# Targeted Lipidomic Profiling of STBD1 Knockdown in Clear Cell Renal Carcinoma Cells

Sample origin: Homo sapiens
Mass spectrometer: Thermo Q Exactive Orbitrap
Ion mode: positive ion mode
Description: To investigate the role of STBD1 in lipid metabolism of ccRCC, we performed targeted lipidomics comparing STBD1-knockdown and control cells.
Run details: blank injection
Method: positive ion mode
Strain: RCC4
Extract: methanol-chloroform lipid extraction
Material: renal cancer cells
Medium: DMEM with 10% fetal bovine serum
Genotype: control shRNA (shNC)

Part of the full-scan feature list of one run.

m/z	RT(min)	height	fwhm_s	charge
549.416	4.41	2.6e4	14	2
644.493	4.41	1.9e4	40	-
643.151	4.43	1.0e5	31	1
256.227	4.43	3.4e4	11	-
527.905	4.43	1.8e4	11	-
278.210	4.43	1.8e4	14	-
478.424	4.46	1.0e5	11	1
657.827	4.46	2.9e4	27	-
372.293	4.49	1.1e5	16	1
393.298	4.49	3.5e4	11	-
691.850	4.49	2.0e4	19	-
956.713	4.51	5.6e4	29	-
527.404	4.51	3.0e4	14	-
955.710	4.54	7.5e4	32	2
505.390	4.54	2.1e4	14	2
692.184	4.57	2.2e4	24	-
566.440	4.57	1.9e4	11	-
643.486	4.60	1.1e5	37	3
494.361	4.62	2.1e4	22	1
601.588	4.65	4.2e4	13	-
483.378	4.68	2.0e4	13	-
313.237	4.70	3.8e4	26	-
267.232	4.70	2.7e4	26	-
235.169	4.70	2.6e4	6	-
254.899	4.70	2.4e4	24	-
213.112	4.70	2.1e4	115	-
242.925	4.70	2.1e4	10	-
441.355	4.73	2.9e5	11	1
265.179	4.73	3.0e4	18	-
294.888	4.73	3.0e4	16	-
654.333	4.73	2.8e4	11	-
239.164	4.73	2.6e4	15	-
244.870	4.73	2.3e4	18	-
679.364	4.76	3.0e5	11	-
681.365	4.76	2.5e5	11	1
419.373	4.76	7.7e4	11	1
736.447	4.76	6.1e4	11	1
750.049	4.76	3.8e4	10	-
540.026	4.76	3.4e4	11	-
696.310	4.76	3.2e4	11	-
